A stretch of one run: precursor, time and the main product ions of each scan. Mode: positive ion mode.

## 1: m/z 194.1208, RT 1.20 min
Major (above 50% of base peak): 188.9754
Moderate (15-50%): 84.9662 107.0521 116.9350 134.9441 152.9520 170.9673 174.9798 186.9406
Minor (below 15%): 80.9498 88.9569 97.9696 105.0750 112.9072 116.9789 122.9533 132.9065 132.9596 135.0479 135.9435 142.9833 151.0575 154.9877 172.9728 172.9992 176.9804 188.9271 190.9711

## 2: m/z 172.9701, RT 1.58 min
Major (above 50% of base peak): 84.9647 138.9564 156.9673
Moderate (15-50%): 106.9581 117.0720 118.9414 133.9837 148.0793 152.9560 159.0127 170.9604

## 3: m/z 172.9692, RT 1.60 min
Major (above 50% of base peak): 84.9657 138.9547 170.9662
Moderate (15-50%): 96.9976 118.9365 120.9101 124.9710 125.9756 133.9816 134.9427 143.9809 152.9535 156.9607 158.9760

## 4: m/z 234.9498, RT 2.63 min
Major (above 50% of base peak): 234.9527
Minor (below 15%): 88.9682 98.9878 104.9603 125.0202 132.9553 138.9655 148.9454 174.9889 176.9776 177.9064 180.9224 188.9797 196.0392 198.9210 200.9209 203.9405 204.9461 206.9489 211.9960

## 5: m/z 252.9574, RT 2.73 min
Major (above 50% of base peak): 234.9518
Minor (below 15%): 120.9593 145.0156 162.9253 166.9684 167.8934 176.9014 176.9964 180.9230 184.9733 194.9088 198.9153 200.9259 200.9537 204.9473 216.9392 234.7535 235.9481 236.9479

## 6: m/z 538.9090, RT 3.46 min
Major (above 50% of base peak): 428.8491 446.8594
Moderate (15-50%): 95.0177 368.8873 429.8531 448.8566 464.8763
Minor (below 15%): 186.9870 285.8847 322.9159 332.8671 353.8575 386.8965 388.8936 392.8343 410.8339 415.8300 430.8479 432.8501 433.9382 447.8606 452.8235 466.8794 482.8828 498.4880 507.4979 512.7938 512.8535

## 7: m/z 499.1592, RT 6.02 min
Major (above 50% of base peak): 437.1909
Moderate (15-50%): 84.0865 185.0134 438.1916 453.1467
Minor (below 15%): 86.0981 161.0089 221.0360 221.1127 235.0588 281.0260 295.0966 303.1262 337.2006 338.2085 355.8720 365.0847 375.8596 378.9789 382.9591 439.2082

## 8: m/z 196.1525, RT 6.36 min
Major (above 50% of base peak): 174.9752
Minor (below 15%): 98.9651 98.9782 107.0534 130.0072 138.9530 152.9534 156.9629 159.0389 175.9527 175.9696 192.9832

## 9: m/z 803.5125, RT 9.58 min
Major (above 50% of base peak): 413.2629
Moderate (15-50%): 414.2704
Minor (below 15%): 87.0489 131.1091 133.0881 145.1214 147.1055 161.1200 172.1089 177.1160 191.1288 193.1324 213.1112 227.1243 235.1514 237.1565 244.1648 291.8504 293.1956 296.1986 343.2223 359.2031 387.2565 412.2645 415.2741 431.2674 489.2992 577.3516

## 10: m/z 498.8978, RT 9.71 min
Major (above 50% of base peak): 226.9514
Moderate (15-50%): 90.9823 158.9642
Minor (below 15%): 237.1007 265.1306 293.1311 367.1762 429.1660

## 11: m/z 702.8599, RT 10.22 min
Major (above 50% of base peak): 226.9504
Minor (below 15%): 122.1190 135.0032 158.9614 162.9991 176.0665 184.0784 191.1382 197.1201 200.9602 207.0939 213.1153 219.1675 255.1141 302.9886 327.1505 357.7225 362.9246 363.9262 387.1978 389.2454 430.9076 447.2910 520.3093 591.7800

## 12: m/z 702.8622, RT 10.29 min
Major (above 50% of base peak): 226.9502
Minor (below 15%): 90.9827 117.0873 123.0489 140.0637 158.9622 179.0354 199.0890 213.1103 223.1509 227.9591 235.1537 237.1097 249.1648 270.9784 298.9647 308.0944 329.1744 359.0338 362.8863 362.9219 387.2259 430.9148 433.9979 499.8283 540.9061 560.5374 614.2784

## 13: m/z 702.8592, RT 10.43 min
Major (above 50% of base peak): 226.9503
Moderate (15-50%): 158.9651 362.9206
Minor (below 15%): 117.0957 159.9707 177.0745 189.0496 198.9585 202.1344 227.9556 231.0572 240.9189 268.9353 275.0839 291.2242 294.9355 311.2034 339.1703 349.1328 350.2149 352.8935 372.9810 387.2214 430.8434 430.9112 438.2809 443.2551 603.7475

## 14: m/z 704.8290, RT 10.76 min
Major (above 50% of base peak): 226.9513 362.9234 430.9071
Moderate (15-50%): 294.9371 363.9220
Minor (below 15%): 169.1112 175.1332 219.0311 233.1740 273.1519 294.8981 295.2010 298.0219 298.9387 333.2697 341.0103 371.2356 380.2369 380.7478 403.2545 409.2613 420.8663 498.8986 499.8767 502.3199 566.8773 607.3823 701.2661

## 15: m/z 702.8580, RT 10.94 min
Major (above 50% of base peak): 226.9521
Moderate (15-50%): 158.9699
Minor (below 15%): 135.0058 149.1342 161.0211 162.0511 193.0827 197.1188 215.1426 220.2115 292.9662 294.9393 298.9971 302.2089 308.9933 313.1999 319.1951 323.1512 331.2089 362.9249 375.1342 380.2354 395.3296 430.9086 448.9602 451.1969 563.3627 622.4396

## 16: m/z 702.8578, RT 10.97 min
Major (above 50% of base peak): 226.9512 362.9265 430.9162
Moderate (15-50%): 186.1266 294.9399
Minor (below 15%): 135.0037 157.1323 158.9658 197.1238 214.1457 219.1400 220.1071 250.1150 273.1793 289.1883 292.9592 296.9965 316.9621 325.1660 331.2005 338.9520 431.1446 431.9301 435.2565 440.9773 496.3054 498.8961 550.8298

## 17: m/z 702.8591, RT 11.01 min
Major (above 50% of base peak): 226.9513
Moderate (15-50%): 158.9674
Minor (below 15%): 87.0292 123.0491 132.9904 135.0053 136.0085 191.0702 193.0812 195.0977 216.9216 227.9506 228.9511 230.9829 231.0630 233.1711 285.1763 294.9368 298.9665 299.0182 331.2014 359.1561 362.9263 392.2459 430.9114 447.2904 576.2606 671.3762

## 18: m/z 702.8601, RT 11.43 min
Major (above 50% of base peak): 226.9511
Moderate (15-50%): 158.9656
Minor (below 15%): 135.0058 137.0549 138.0656 172.9878 181.0787 186.1190 216.9218 227.9550 238.1088 270.9665 294.9431 329.2414 345.2399 347.0961 362.9264 362.9963 364.9552 367.0357 389.1586 407.2212 430.9140 447.2956 519.3124

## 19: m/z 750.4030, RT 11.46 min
Major (above 50% of base peak): 709.3869 711.3843
Moderate (15-50%): 710.3826
Minor (below 15%): 135.0064 141.0557 158.9648 191.1254 202.9951 226.9508 255.1229 265.1479 268.9644 270.9803 293.1311 315.1882 328.1419 362.9232 413.1530 446.9425 453.2662 549.2672 559.4523 708.4152 709.1614 709.3014 712.3839 726.1600 747.5436

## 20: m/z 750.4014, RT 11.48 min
Major (above 50% of base peak): 709.3820
Moderate (15-50%): 270.9772 710.3808 711.3760
Minor (below 15%): 103.0179 176.0423 197.0835 226.9511 237.1106 277.0721 298.1374 298.9153 339.1841 341.0181 343.2255 352.1953 361.9863 362.9251 375.1382 411.0358 431.2245 467.2117 477.1947 549.8068 682.4785 710.2365 712.3970

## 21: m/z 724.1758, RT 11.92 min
Major (above 50% of base peak): 685.4319
Moderate (15-50%): 686.4385
Minor (below 15%): 117.0981 123.0417 186.1276 200.9585 215.1366 233.1818 237.1075 248.1701 253.1170 266.1768 270.9823 287.0493 291.2129 294.9460 325.0569 355.0224 365.1849 379.1653 429.2864 430.8692 626.8655 679.4258 685.3657 686.3435 721.5055 722.4297

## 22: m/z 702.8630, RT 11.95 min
Major (above 50% of base peak): 226.9511
Minor (below 15%): 90.9820 103.0818 158.9685 270.9704 294.9401 305.1482 350.1965 362.9272 363.9302 395.1689 398.8671 400.2288 403.3304 425.1826 446.1244 454.0806 469.3846 473.4238 669.3947

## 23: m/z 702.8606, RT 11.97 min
Major (above 50% of base peak): 226.9514
Moderate (15-50%): 158.9664 362.9285
Minor (below 15%): 179.1078 200.9584 213.1189 227.9480 244.0259 292.9636 294.9304 314.1697 323.0064 342.7234 365.1368 373.2153 402.0858 411.2311 430.9135 431.9174 455.3100 503.3982 700.6266

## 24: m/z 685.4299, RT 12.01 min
Major (above 50% of base peak): 685.4344

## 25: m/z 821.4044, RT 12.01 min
Major (above 50% of base peak): 685.4387
Moderate (15-50%): 686.4377
Minor (below 15%): 132.9891 161.0191 161.1187 163.0014 197.0794 197.1927 207.0671 215.1087 222.1507 226.9534 252.1027 281.1309 294.9425 298.0432 343.0110 343.2044 348.9011 360.9524 454.7833 455.1930 479.1153 501.2747 520.3698 687.4340 688.4432 704.4630

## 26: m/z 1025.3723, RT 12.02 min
Major (above 50% of base peak): 226.9525
Moderate (15-50%): 158.9646 362.9237 363.1727 365.1588 365.1945 367.1626
Minor (below 15%): 90.9830 139.0598 182.0923 227.9558 237.1105 361.2027 361.2403 361.2632 363.1194 363.2133 363.2459 364.2030 365.1197 365.2735 366.2048 367.2129 545.1436 610.8857 976.4640

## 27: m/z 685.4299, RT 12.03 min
Major (above 50% of base peak): 685.4357

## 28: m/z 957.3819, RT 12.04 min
Major (above 50% of base peak): 226.9513 295.1524
Moderate (15-50%): 293.1321 685.4376
Minor (below 15%): 137.0601 158.9636 163.0749 180.0775 189.0564 226.9197 237.1097 254.9853 255.0236 270.9700 281.1501 291.1503 292.1803 293.1767 294.9456 296.1205 296.1580 297.1315 323.1452 367.1654 420.8648 474.9461 579.3193 686.4333

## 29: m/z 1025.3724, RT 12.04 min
Major (above 50% of base peak): 226.9520
Moderate (15-50%): 362.9228 363.1819 365.1560 685.4265
Minor (below 15%): 158.9678 175.0352 228.9540 235.0974 281.0913 295.0996 296.9930 342.0729 363.1423 364.2290 365.1933 365.2265 366.1979 367.1755 368.1736 369.2135 517.9692 583.1794 629.4407 686.4077 756.8054 774.9594 852.7659

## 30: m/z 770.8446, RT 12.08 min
Major (above 50% of base peak): 226.9518
Moderate (15-50%): 362.9247
Minor (below 15%): 90.9827 111.0932 123.0444 135.0091 158.9670 161.0190 176.0661 193.0854 209.0743 214.1101 227.9547 231.1013 237.1119 243.0233 249.1099 265.1012 270.9797 294.9404 295.9344 296.9456 301.1465 343.1211 382.9747 430.9088 433.1506 573.0408

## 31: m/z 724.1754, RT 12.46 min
Major (above 50% of base peak): 685.4322
Moderate (15-50%): 226.9502 270.9745 686.4384
Minor (below 15%): 101.0976 123.0396 133.0968 159.0391 166.0246 175.1389 179.1102 197.0739 215.1244 236.1218 249.1786 267.1065 284.9691 314.9951 381.1886 423.1861 425.2540 431.1422 450.9658 520.9435 685.3750 687.4279 687.4660 721.5825

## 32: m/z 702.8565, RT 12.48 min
Major (above 50% of base peak): 226.9530
Moderate (15-50%): 362.9241
Minor (below 15%): 158.9617 179.0709 227.9555 231.0858 241.0053 293.1326 305.1320 312.1516 335.2684 362.8836 366.1965 405.9560 407.1776 430.9122 465.2177 569.4736

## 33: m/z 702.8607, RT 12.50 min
Major (above 50% of base peak): 226.9525
Moderate (15-50%): 158.9678 362.9219
Minor (below 15%): 123.0433 175.0404 177.0877 192.0320 195.0995 197.0816 200.9552 203.0870 216.9242 251.0875 256.9080 270.9746 292.0502 293.1605 307.1449 308.9177 332.9793 335.2191 341.1664 385.1326 424.8897 439.7772 461.1350 519.2803 520.3852

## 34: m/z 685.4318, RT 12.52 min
Major (above 50% of base peak): 685.4379
Minor (below 15%): 97.0695 134.0164 153.0549 158.9622 174.9401 182.0850 196.1154 205.9769 207.0998 223.0573 226.9518 251.9839 253.1031 265.0975 315.1863 323.1240 327.1376 351.1573 372.0160 383.2056 403.1885 404.8370 415.2469 471.3693 482.2900 557.2998 620.5809

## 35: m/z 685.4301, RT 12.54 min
Major (above 50% of base peak): 685.4374
Minor (below 15%): 90.9851 123.0443 135.0114 159.1412 160.9732 190.9982 206.9751 211.0997 222.2272 226.9461 244.9852 251.1292 264.1628 271.1104 282.0635 287.0911 295.1547 300.9999 311.1695 311.2981 321.2389 345.2351 361.1383 369.1832 481.0736 488.1120 497.2542

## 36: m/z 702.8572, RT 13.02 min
Major (above 50% of base peak): 226.9528
Minor (below 15%): 148.9833 158.9653 159.0393 159.9676 216.0686 221.0811 239.1212 253.2215 257.0406 273.9011 279.1408 282.1405 293.1860 305.0901 320.0792 362.9284 369.1811 412.2064 438.1789 593.1002 699.6306

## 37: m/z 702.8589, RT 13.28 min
Major (above 50% of base peak): 226.9507
Moderate (15-50%): 362.9258
Minor (below 15%): 90.9819 149.1156 155.0771 158.9669 200.9520 226.8828 227.9508 228.9529 294.9399 336.9234 362.8786 430.9068 431.8851 431.9096 432.2085 439.0185 514.8050 681.1785

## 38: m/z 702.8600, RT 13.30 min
Major (above 50% of base peak): 226.9517
Moderate (15-50%): 158.9655
Minor (below 15%): 90.9829 227.9544 294.9371 362.9254 363.9277 430.9086 498.9030 566.8878

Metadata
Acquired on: maXis 4G
Study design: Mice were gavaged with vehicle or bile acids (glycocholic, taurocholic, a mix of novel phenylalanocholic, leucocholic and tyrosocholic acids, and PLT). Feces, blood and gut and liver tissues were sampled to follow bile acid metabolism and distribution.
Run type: blank
Study: Bile acids gavage experiment
Keywords: bile acids, mice
